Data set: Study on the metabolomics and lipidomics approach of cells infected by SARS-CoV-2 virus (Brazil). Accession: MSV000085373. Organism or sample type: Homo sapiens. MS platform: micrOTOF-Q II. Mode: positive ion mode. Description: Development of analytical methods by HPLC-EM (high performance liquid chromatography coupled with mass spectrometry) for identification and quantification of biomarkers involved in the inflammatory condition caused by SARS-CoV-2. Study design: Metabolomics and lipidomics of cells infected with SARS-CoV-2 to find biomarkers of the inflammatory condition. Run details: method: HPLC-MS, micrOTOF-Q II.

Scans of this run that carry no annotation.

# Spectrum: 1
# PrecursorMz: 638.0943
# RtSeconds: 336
(56.9313 26)
(102.0510 27)
(113.1016 26)
(116.0569 28)
(132.0635 131)
(133.0709 29)
(278.1468 27)
(293.0969 1000)
(294.0974 126)
(295.0979 72)
(297.1307 27)
(331.0637 50)
(344.0238 24)
(346.0143 72)
(347.0129 190)
(348.0142 68)
(496.2640 24)
(551.9841 25)

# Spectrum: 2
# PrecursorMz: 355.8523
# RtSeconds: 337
(83.0496 136)
(83.8973 154)
(90.9969 59)
(93.0376 210)
(104.0589 184)
(110.0732 1000)
(118.0874 165)
(120.0176 85)
(120.0765 507)
(121.0732 235)
(262.1536 184)
(263.1914 169)
(267.1428 99)
(271.0843 70)
(285.1306 574)
(286.1308 81)
(295.1423 125)
(296.9420 151)

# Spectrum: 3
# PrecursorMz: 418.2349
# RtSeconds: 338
(94.0564 363)
(108.0905 371)
(110.0567 363)
(120.0408 363)
(132.0446 419)
(265.1474 363)
(276.1880 605)
(277.2133 395)
(289.1670 532)
(290.1812 1000)
(319.1533 508)
(324.1466 887)
(328.6803 411)
(329.1609 807)
(333.1760 718)
(341.1719 532)
(352.1877 541)
(409.7643 427)

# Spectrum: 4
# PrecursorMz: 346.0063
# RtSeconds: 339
(95.0460 55)
(97.0769 208)
(99.0881 177)
(109.0866 50)
(111.1049 96)
(112.1038 555)
(131.9658 51)
(132.9786 54)
(147.0028 54)
(148.0065 47)
(172.0309 60)
(225.9182 71)
(258.0907 57)
(259.0311 76)
(302.0164 1000)
(302.1349 62)
(303.0146 335)
(346.0067 55)

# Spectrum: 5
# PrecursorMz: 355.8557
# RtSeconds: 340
(93.0412 396)
(100.0875 381)
(103.0540 739)
(108.0787 291)
(110.0699 1000)
(115.0831 373)
(120.0743 567)
(130.0878 336)
(182.0768 284)
(257.1402 418)
(269.1852 306)
(285.1459 612)
(294.3131 373)
(310.2098 276)
(317.0440 269)
(327.9838 343)
(338.1698 313)
(348.8904 291)

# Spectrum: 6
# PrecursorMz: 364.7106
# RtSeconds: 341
(99.0801 186)
(110.0865 134)
(111.0911 137)
(112.0927 137)
(120.0763 167)
(255.1257 121)
(258.0201 170)
(275.1481 114)
(302.0120 1000)
(302.1448 114)
(302.8820 101)
(303.0207 203)
(304.0453 108)
(324.1367 232)
(341.1852 114)
(344.8716 111)
(346.0162 552)
(347.0162 268)

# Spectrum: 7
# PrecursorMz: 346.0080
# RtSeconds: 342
(95.0554 112)
(96.0591 73)
(97.0696 167)
(99.0840 138)
(110.0651 70)
(111.0895 183)
(112.0353 105)
(112.0991 524)
(112.9974 99)
(127.0754 73)
(143.9740 71)
(147.9895 70)
(178.9843 95)
(258.0383 139)
(284.2482 80)
(302.0149 1000)
(303.0331 212)
(346.0055 86)

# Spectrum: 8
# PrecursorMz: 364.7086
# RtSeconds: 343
(97.0728 497)
(99.0864 232)
(112.0954 328)
(113.1318 249)
(114.9997 277)
(131.0640 164)
(132.0796 209)
(264.9721 282)
(271.9590 79)
(284.0933 181)
(302.0288 1000)
(302.7240 79)
(303.0114 271)
(312.1014 181)
(324.1423 209)
(345.9974 531)
(346.3073 102)
(346.9922 271)

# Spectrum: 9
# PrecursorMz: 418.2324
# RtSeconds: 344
(108.0476 471)
(110.0633 471)
(158.0585 565)
(274.9637 518)
(276.1808 1000)
(324.1538 706)
(328.6642 600)
(329.6663 553)
(330.6609 482)
(333.1882 812)
(339.1938 494)
(339.7137 565)
(367.1962 624)
(370.2790 494)
(377.4452 670)
(382.1934 518)
(399.1655 670)
(413.1754 518)

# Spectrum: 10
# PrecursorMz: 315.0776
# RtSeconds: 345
(93.0357 20)
(94.0513 46)
(95.0545 66)
(102.0010 15)
(102.0867 157)
(105.0376 13)
(108.0854 25)
(110.0718 228)
(111.0685 19)
(112.0841 20)
(120.0745 29)
(121.1154 15)
(127.0948 16)
(152.0988 15)
(155.0947 16)
(287.1312 18)
(299.0320 19)
(315.0815 1000)

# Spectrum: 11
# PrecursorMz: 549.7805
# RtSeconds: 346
(110.0670 1000)
(120.0504 102)
(132.0690 90)
(290.9029 87)
(296.1473 102)
(302.0093 121)
(303.0251 114)
(314.1507 111)
(324.1453 196)
(328.1469 92)
(346.0134 439)
(347.0076 134)
(413.9415 100)
(431.7405 92)
(485.7026 94)
(505.2383 90)
(540.7654 94)
(549.7809 842)

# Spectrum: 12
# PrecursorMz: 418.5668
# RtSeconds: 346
(102.0629 455)
(125.0650 455)
(129.0963 1000)
(135.1173 586)
(158.0596 384)
(275.1851 465)
(276.1724 424)
(277.1783 616)
(285.1842 565)
(286.1839 485)
(306.1519 565)
(316.1202 616)
(322.2110 565)
(338.7054 414)
(339.2083 424)
(369.7872 444)
(395.1469 485)
(414.1740 586)
